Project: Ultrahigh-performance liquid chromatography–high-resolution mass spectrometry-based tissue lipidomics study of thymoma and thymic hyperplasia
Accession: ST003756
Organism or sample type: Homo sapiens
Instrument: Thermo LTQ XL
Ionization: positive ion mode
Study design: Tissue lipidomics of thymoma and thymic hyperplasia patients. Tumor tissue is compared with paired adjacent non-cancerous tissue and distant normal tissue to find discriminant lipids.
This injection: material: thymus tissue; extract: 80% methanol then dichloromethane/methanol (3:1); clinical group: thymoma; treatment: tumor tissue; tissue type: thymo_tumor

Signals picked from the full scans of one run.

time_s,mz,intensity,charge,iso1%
925,786.658,6.6e4,1,42
925,115.122,2.7e4,-,-
926,668.617,8.3e4,1,32
927,914.777,2.1e4,-,-
928,712.643,9.3e4,1,33
928,684.612,6.7e4,1,31
928,429.404,6.3e4,-,-
928,898.722,2.5e4,1,55
928,660.663,1.9e4,1,45
929,679.706,1.3e5,1,33
929,812.653,9.8e4,1,48
929,840.685,9.5e4,1,49
929,608.632,4.6e4,1,26
930,250.955,3.6e4,-,-
930,874.320,2.0e4,1,69
930,1078.800,1.6e4,1,64
930,100.111,1.4e4,-,-
930,940.793,1.4e4,1,72
932,710.628,1.4e5,1,36
932,872.707,2.7e4,1,67
932,1052.784,2.6e4,1,65
932,130.086,1.7e4,-,-
933,790.690,1.4e5,1,33
933,177.033,1.2e5,-,-
933,588.606,9.8e4,1,24
933,651.673,2.9e4,1,43
933,833.839,2.1e4,1,48
933,1047.842,1.6e4,1,63
934,762.659,1.1e5,1,40
934,676.658,2.8e4,1,42
934,614.621,1.5e4,-,-
934,605.632,1.4e4,1,27
935,699.593,2.0e4,1,45
935,980.273,1.7e4,1,81
936,888.761,2.3e4,1,69
936,844.731,1.6e4,1,29
936,744.650,1.6e4,-,-
937,240.268,1.3e5,1,10
937,266.284,4.8e4,1,13
937,603.616,4.4e4,-,-
